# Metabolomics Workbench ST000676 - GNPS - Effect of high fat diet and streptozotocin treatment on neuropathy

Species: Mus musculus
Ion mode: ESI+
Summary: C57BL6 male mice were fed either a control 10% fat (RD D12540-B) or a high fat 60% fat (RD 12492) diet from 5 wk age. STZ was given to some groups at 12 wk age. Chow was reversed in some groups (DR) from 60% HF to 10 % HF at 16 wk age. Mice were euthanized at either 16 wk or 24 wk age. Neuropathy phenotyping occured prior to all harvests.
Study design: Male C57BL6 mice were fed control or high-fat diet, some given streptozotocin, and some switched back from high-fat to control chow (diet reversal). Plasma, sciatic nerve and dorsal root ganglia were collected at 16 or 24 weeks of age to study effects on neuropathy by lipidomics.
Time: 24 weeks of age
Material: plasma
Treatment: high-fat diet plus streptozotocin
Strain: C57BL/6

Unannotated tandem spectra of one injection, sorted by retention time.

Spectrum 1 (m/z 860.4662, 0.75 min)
above 50% of base peak: 415.211, 429.227, 446.255
10-50%: 119.086, 432.238, 474.269
below 10%: 133.101, 281.136, 295.151, 437.192, 445.243, 473.264

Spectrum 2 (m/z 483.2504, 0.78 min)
above 50% of base peak: 483.250
10-50%: 69.046, 119.086, 415.214, 466.184
below 10%: 135.081, 281.149, 331.120, 332.137, 388.209, 423.148, 434.140, 434.159, 465.194

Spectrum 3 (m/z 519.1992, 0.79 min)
above 50% of base peak: 437.194
10-50%: 459.173, 519.195
below 10%: 416.216

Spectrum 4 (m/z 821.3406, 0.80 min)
above 50% of base peak: 453.167
10-50%: 407.139, 437.193
below 10%: 407.180

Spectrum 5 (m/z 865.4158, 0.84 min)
above 50% of base peak: 451.209, 865.404
10-50%: 437.194, 451.151, 453.167

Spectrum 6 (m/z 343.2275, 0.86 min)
above 50% of base peak: 343.223
10-50%: 302.144
below 10%: 128.066, 163.074, 227.053, 240.228, 261.109, 287.062, 301.141, 308.267, 325.202, 325.219, 326.218, 327.009

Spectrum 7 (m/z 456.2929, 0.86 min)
above 50% of base peak: 88.113
10-50%: 59.063, 439.318
below 10%: 60.066, 156.137, 263.127, 327.201, 397.195, 421.268, 421.350, 439.352

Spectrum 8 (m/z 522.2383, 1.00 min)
above 50% of base peak: 449.148
10-50%: 393.088, 505.222, 522.246
below 10%: 105.070, 260.991, 265.105, 337.024

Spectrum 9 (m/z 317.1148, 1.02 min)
above 50% of base peak: 282.251, 317.114
10-50%: 300.261
below 10%: 246.231, 254.253, 256.966, 264.241, 281.247, 299.261

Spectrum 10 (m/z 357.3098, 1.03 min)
above 50% of base peak: 59.062, 357.311
10-50%: 284.109, 340.173
below 10%: 88.114, 119.091, 198.123, 214.945, 228.044, 256.964, 283.120, 316.159, 338.985, 340.200

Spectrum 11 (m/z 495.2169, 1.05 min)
above 50% of base peak: 495.216
10-50%: 184.072
below 10%: 104.107, 105.106, 124.998, 185.077, 312.262, 435.144, 435.178, 437.178, 437.201, 477.320

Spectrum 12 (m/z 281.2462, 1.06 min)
above 50% of base peak: 149.023, 150.026, 151.028
10-50%: 207.092, 281.248
below 10%: 57.073, 81.069, 123.035, 133.065, 135.079, 205.086, 206.090, 263.127, 263.238

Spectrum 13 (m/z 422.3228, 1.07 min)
above 50% of base peak: 422.328
10-50%: 349.098, 405.162
below 10%: 85.028, 143.114, 175.015, 293.041, 321.250, 362.143, 369.287, 381.249, 387.265, 405.257, 405.333

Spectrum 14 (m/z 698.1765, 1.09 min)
above 50% of base peak: 638.156, 698.185
10-50%: 521.143, 594.170, 656.173
below 10%: 419.182, 420.191

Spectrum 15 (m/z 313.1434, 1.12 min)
above 50% of base peak: 91.054, 149.022, 313.147
10-50%: 205.089
below 10%: 133.060, 170.050, 170.079, 170.127, 215.145, 239.067, 239.080, 295.217, 295.257, 296.254

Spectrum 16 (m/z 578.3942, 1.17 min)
above 50% of base peak: 520.340
10-50%: 184.073, 578.396
below 10%: 502.330

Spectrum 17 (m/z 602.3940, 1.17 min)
above 50% of base peak: 544.340
10-50%: 184.072, 602.395
below 10%: 526.331

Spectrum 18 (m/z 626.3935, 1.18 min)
above 50% of base peak: 568.341
10-50%: 184.072, 626.394
below 10%: 550.330

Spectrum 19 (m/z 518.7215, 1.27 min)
above 50% of base peak: 184.072
10-50%: 104.108, 415.211, 427.211, 494.325, 500.303, 516.313
below 10%: 119.084, 133.083, 421.341, 459.240, 459.271, 483.243, 501.249

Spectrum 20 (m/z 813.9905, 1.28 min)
above 50% of base peak: 542.322, 813.979
10-50%: 483.246, 507.249, 520.341, 544.341, 566.323
below 10%: 184.070, 543.324, 568.348

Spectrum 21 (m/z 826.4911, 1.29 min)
above 50% of base peak: 542.322, 566.324, 590.324, 826.488
10-50%: 483.250, 507.247, 520.341, 531.246, 543.320, 544.337, 567.320, 568.341, 591.325
below 10%: 484.255

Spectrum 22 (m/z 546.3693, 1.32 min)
above 50% of base peak: 184.073
10-50%: 104.107, 185.076, 186.077, 528.339
below 10%: 86.097, 105.110, 124.999, 544.609

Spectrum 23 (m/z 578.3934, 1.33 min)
above 50% of base peak: 520.340
10-50%: 184.072, 578.395
below 10%: 502.330

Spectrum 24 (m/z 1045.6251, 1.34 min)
above 50% of base peak: 520.341, 544.341, 1045.632
below 10%: 568.336

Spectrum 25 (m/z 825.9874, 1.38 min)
above 50% of base peak: 542.322, 566.323, 825.984
10-50%: 483.249, 507.249, 544.345, 590.328
below 10%: 104.106, 520.334, 543.334, 567.327, 568.334

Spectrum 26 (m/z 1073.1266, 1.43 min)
above 50% of base peak: 1073.123
10-50%: 542.329, 566.328, 1015.696, 1061.659
below 10%: 520.336, 543.329, 544.323, 544.356, 546.351, 548.277, 558.303, 567.332, 1037.651

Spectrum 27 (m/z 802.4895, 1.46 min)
above 50% of base peak: 542.324, 802.481
10-50%: 483.249, 518.322, 543.325, 566.320
below 10%: 104.108, 519.330, 520.325, 520.347, 521.342, 524.273, 544.342, 567.321

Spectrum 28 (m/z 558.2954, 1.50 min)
above 50% of base peak: 558.298
10-50%: 499.224
below 10%: 89.060, 104.106, 133.086, 371.226, 372.230, 373.232, 500.340, 500.360, 517.356, 541.427

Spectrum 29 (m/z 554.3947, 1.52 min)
above 50% of base peak: 496.341
10-50%: 184.073, 554.395
below 10%: 478.331

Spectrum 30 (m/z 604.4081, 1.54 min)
above 50% of base peak: 546.356
10-50%: 184.072, 604.408
below 10%: 528.343

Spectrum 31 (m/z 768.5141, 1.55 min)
above 50% of base peak: 518.322, 768.513
10-50%: 437.205, 459.250, 496.339, 519.321
below 10%: 184.069, 497.340, 520.327, 522.347, 523.360, 540.307, 544.341, 708.264

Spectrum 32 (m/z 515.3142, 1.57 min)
above 50% of base peak: 515.314
10-50%: 478.332
below 10%: 104.107, 162.946, 184.075, 240.101, 313.274, 316.952, 419.252, 431.194, 475.209, 478.262, 485.774, 513.677

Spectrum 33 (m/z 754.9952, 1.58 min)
above 50% of base peak: 496.341, 518.322
10-50%: 459.248, 754.994
below 10%: 104.107, 184.072, 478.331, 497.337, 519.326

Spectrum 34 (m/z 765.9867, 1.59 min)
above 50% of base peak: 518.324
10-50%: 459.250, 765.991
below 10%: 519.330

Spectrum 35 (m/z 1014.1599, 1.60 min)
above 50% of base peak: 518.323, 1014.162
10-50%: 459.249, 519.327
below 10%: 460.251

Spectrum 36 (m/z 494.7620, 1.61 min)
above 50% of base peak: 184.076, 435.178, 476.321, 478.225, 478.333
10-50%: 104.105, 229.008, 313.275, 431.190, 449.196, 473.274, 477.210, 477.228, 494.758

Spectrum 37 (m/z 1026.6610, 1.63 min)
above 50% of base peak: 1013.658, 1026.658
10-50%: 518.321, 1014.658
below 10%: 459.245, 496.338, 519.323, 544.334, 966.499

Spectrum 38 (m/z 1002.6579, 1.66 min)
above 50% of base peak: 991.677, 1002.662
10-50%: 496.342, 518.322
below 10%: 992.684

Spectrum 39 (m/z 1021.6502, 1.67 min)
above 50% of base peak: 496.340, 518.322, 534.296, 1013.651
10-50%: 519.331
below 10%: 475.228, 498.345, 523.354, 524.362, 525.369, 535.298, 544.329, 1012.154, 1014.661

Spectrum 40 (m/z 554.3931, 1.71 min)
above 50% of base peak: 496.340
10-50%: 184.073, 554.394
below 10%: 104.107, 478.330

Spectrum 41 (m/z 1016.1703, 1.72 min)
above 50% of base peak: 1016.170
10-50%: 991.677, 992.683, 1013.662, 1014.664
below 10%: 459.248, 496.338, 497.339, 518.321, 519.324, 520.330, 522.360, 523.367, 544.339

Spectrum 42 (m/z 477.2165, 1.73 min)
above 50% of base peak: 435.171, 477.220
10-50%: 183.040, 229.002, 379.112, 434.240
below 10%: 117.009, 165.030, 417.163

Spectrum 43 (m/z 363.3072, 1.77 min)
above 50% of base peak: 195.119, 281.179, 363.303
10-50%: 59.062, 89.061, 133.086, 195.130, 251.053, 285.163, 299.202, 302.016, 346.024, 346.246, 346.272

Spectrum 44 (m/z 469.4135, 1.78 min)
above 50% of base peak: 283.175, 284.176, 452.366
10-50%: 89.059, 133.085, 177.111
below 10%: 90.063, 134.090, 178.114, 195.122, 239.148, 467.906

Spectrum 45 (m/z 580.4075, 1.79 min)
above 50% of base peak: 522.356
10-50%: 184.073, 580.411
below 10%: 504.347

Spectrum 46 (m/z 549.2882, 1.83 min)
above 50% of base peak: 549.287
10-50%: 59.062, 184.073
below 10%: 185.077, 229.003, 435.172, 490.246, 504.346, 531.366

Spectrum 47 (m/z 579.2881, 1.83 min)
above 50% of base peak: 301.141
10-50%: 579.296
below 10%: 521.338, 549.157

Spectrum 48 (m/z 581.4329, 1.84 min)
above 50% of base peak: 523.360
10-50%: 522.356
below 10%: 184.073, 505.346

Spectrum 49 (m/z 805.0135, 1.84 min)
above 50% of base peak: 544.338
10-50%: 485.261, 805.013

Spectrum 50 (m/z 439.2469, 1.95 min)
above 50% of base peak: 319.194, 439.246
10-50%: 379.216
below 10%: 119.084, 129.059, 133.064, 135.081, 159.117, 161.132, 207.101, 263.127, 422.358

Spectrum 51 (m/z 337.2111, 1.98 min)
above 50% of base peak: 59.062
10-50%: 319.191, 337.212
below 10%: 320.288

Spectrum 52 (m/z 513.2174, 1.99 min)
above 50% of base peak: 457.151
10-50%: 513.212
below 10%: 184.072, 185.076, 186.077, 495.356

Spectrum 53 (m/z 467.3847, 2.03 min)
above 50% of base peak: 467.386
10-50%: 59.062
below 10%: 256.235, 301.146, 385.281, 404.362, 409.185, 432.364, 450.366

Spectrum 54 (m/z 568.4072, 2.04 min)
above 50% of base peak: 510.356
10-50%: 184.073, 568.409
below 10%: 492.345

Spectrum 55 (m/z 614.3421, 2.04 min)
above 50% of base peak: 415.255, 532.339, 614.339
10-50%: 133.085, 177.112, 451.219, 473.264, 554.319, 597.457
below 10%: 89.061, 221.135, 265.164, 327.199, 555.173

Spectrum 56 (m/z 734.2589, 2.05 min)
above 50% of base peak: 616.179
10-50%: 674.225, 734.249

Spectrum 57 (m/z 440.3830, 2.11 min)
above 50% of base peak: 440.384
10-50%: 239.148, 240.153, 241.154, 423.359
below 10%: 89.061, 90.063, 91.065, 133.086, 134.089, 135.091, 177.111, 195.124, 397.267

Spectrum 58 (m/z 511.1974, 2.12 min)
above 50% of base peak: 511.199
10-50%: 184.072, 455.135, 493.350
below 10%: 104.107, 105.111, 125.000, 185.076, 328.291

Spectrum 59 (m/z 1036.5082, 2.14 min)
above 50% of base peak: 531.275, 548.299
10-50%: 1036.512
below 10%: 397.203, 547.270

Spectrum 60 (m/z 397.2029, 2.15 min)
above 50% of base peak: 119.085, 397.200
10-50%: 263.128
below 10%: 133.062, 135.078, 196.119, 197.130, 207.100, 229.125, 288.242, 296.200, 380.278, 380.300, 380.331

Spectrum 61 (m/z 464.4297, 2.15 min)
above 50% of base peak: 88.112, 171.136, 464.433
10-50%: 292.304, 310.307, 447.225
below 10%: 429.347, 434.772, 446.295, 446.313, 447.106, 447.118, 447.329, 447.359

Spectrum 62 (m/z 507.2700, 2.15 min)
above 50% of base peak: 378.096, 434.159, 490.220
10-50%: 321.030, 322.032, 377.092, 433.151
below 10%: 147.020

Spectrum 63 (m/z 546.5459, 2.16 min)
above 50% of base peak: 487.280
10-50%: 146.981, 341.305

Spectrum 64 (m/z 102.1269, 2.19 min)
above 50% of base peak: 60.047, 102.128
10-50%: 60.083

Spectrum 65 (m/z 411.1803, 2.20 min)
above 50% of base peak: 133.064, 411.180
10-50%: 310.163, 351.198, 351.227
below 10%: 89.058, 240.099, 243.090, 265.165, 277.100, 296.172, 296.183, 304.696, 370.183

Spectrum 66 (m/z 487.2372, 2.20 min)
above 50% of base peak: 487.237
10-50%: 235.110, 281.070
below 10%: 133.041, 149.036, 151.052, 217.098, 485.680

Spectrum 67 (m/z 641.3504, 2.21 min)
above 50% of base peak: 111.091
10-50%: 524.364
below 10%: 153.138, 301.141, 419.186, 531.289, 546.344, 581.220, 581.242, 581.335, 606.486

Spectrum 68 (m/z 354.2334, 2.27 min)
above 50% of base peak: 295.194
10-50%: 354.235
below 10%: 205.184, 313.221, 313.268, 336.226

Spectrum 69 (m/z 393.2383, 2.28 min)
above 50% of base peak: 393.239
10-50%: 310.175, 311.179, 352.205
below 10%: 59.062, 149.025, 150.020, 150.033, 151.024, 310.217, 311.207, 311.260, 311.291, 329.193

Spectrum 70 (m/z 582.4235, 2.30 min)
above 50% of base peak: 524.372
10-50%: 184.073, 582.426
below 10%: 506.361

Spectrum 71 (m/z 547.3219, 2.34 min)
above 50% of base peak: 488.283
10-50%: 104.107, 487.281
below 10%: 146.981, 342.309

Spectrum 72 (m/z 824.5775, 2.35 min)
above 50% of base peak: 546.354, 824.577
10-50%: 465.235, 487.277
below 10%: 568.337

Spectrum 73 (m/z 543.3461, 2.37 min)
above 50% of base peak: 543.346
10-50%: 506.363
below 10%: 86.098, 104.108, 162.947, 240.103, 316.951, 341.309, 447.222, 459.216, 503.252, 506.299, 513.806, 541.624

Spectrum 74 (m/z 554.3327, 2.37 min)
above 50% of base peak: 546.355, 554.337
10-50%: 104.107, 377.082, 487.279, 496.322, 496.343, 537.200
below 10%: 203.006, 321.025, 433.151, 503.248, 537.190, 552.477

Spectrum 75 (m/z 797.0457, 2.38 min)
above 50% of base peak: 524.372, 546.354
10-50%: 487.280, 797.042
below 10%: 184.073, 506.361

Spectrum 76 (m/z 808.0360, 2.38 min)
above 50% of base peak: 546.355
10-50%: 487.281, 808.033
below 10%: 547.357

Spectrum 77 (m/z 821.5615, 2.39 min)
above 50% of base peak: 546.351, 821.563
10-50%: 488.271, 524.371, 547.349, 554.328, 554.348, 562.322, 682.461, 761.289
below 10%: 487.287, 525.377, 525.398

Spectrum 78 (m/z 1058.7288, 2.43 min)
above 50% of base peak: 1047.737, 1058.723
10-50%: 524.370
below 10%: 546.352, 1048.741

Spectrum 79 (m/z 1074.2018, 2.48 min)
above 50% of base peak: 1074.197
below 10%: 184.074, 524.372, 525.378, 546.354, 547.358, 550.388, 551.390, 1069.717, 1070.745

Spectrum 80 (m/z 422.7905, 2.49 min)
above 50% of base peak: 321.209, 422.792
10-50%: 184.072, 322.211, 323.227
below 10%: 104.106, 112.991, 162.946, 222.027, 223.111, 236.983, 240.099, 296.058, 381.229

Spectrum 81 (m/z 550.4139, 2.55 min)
above 50% of base peak: 184.073, 532.376
10-50%: 104.107, 533.284
below 10%: 124.999, 258.111, 367.320, 548.639

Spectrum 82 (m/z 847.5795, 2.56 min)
above 50% of base peak: 569.229, 581.245, 637.313, 659.298
10-50%: 184.074, 185.079, 209.072, 210.108, 210.155, 525.166, 787.414, 787.469, 829.540, 829.568

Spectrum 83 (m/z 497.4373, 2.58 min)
above 50% of base peak: 283.174, 284.178, 480.397
10-50%: 89.060, 133.085, 177.110
below 10%: 90.063, 134.089, 178.116, 184.071, 195.125, 479.328

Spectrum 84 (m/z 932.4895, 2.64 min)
above 50% of base peak: 637.306, 654.333
10-50%: 932.485
below 10%: 581.242

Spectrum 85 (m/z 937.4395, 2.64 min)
above 50% of base peak: 659.289, 937.442
10-50%: 301.142

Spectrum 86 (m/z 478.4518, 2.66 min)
above 50% of base peak: 88.112
below 10%: 443.359, 461.169, 461.345

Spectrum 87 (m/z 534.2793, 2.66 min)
above 50% of base peak: 534.280
10-50%: 119.084, 120.089, 393.332
below 10%: 237.158, 265.137, 393.359, 399.210, 400.202, 413.187, 413.197, 439.130, 474.226, 517.323

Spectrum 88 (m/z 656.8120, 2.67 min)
above 50% of base peak: 637.305, 639.312
10-50%: 581.242, 582.245, 583.247, 640.315, 654.331, 656.810
below 10%: 525.179, 526.183, 527.186, 584.243, 638.309, 648.295

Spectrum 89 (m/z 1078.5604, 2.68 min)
above 50% of base peak: 531.272
10-50%: 548.300, 1078.570
below 10%: 397.202, 411.177, 659.286

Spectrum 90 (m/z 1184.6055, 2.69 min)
above 50% of base peak: 531.274, 1184.605
10-50%: 548.299
below 10%: 397.199, 637.308, 654.328

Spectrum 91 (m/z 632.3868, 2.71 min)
above 50% of base peak: 632.390
10-50%: 102.128, 570.178
below 10%: 100.107, 101.068, 302.150, 469.358, 498.145, 531.272, 533.272, 572.349, 572.364, 615.181, 630.434
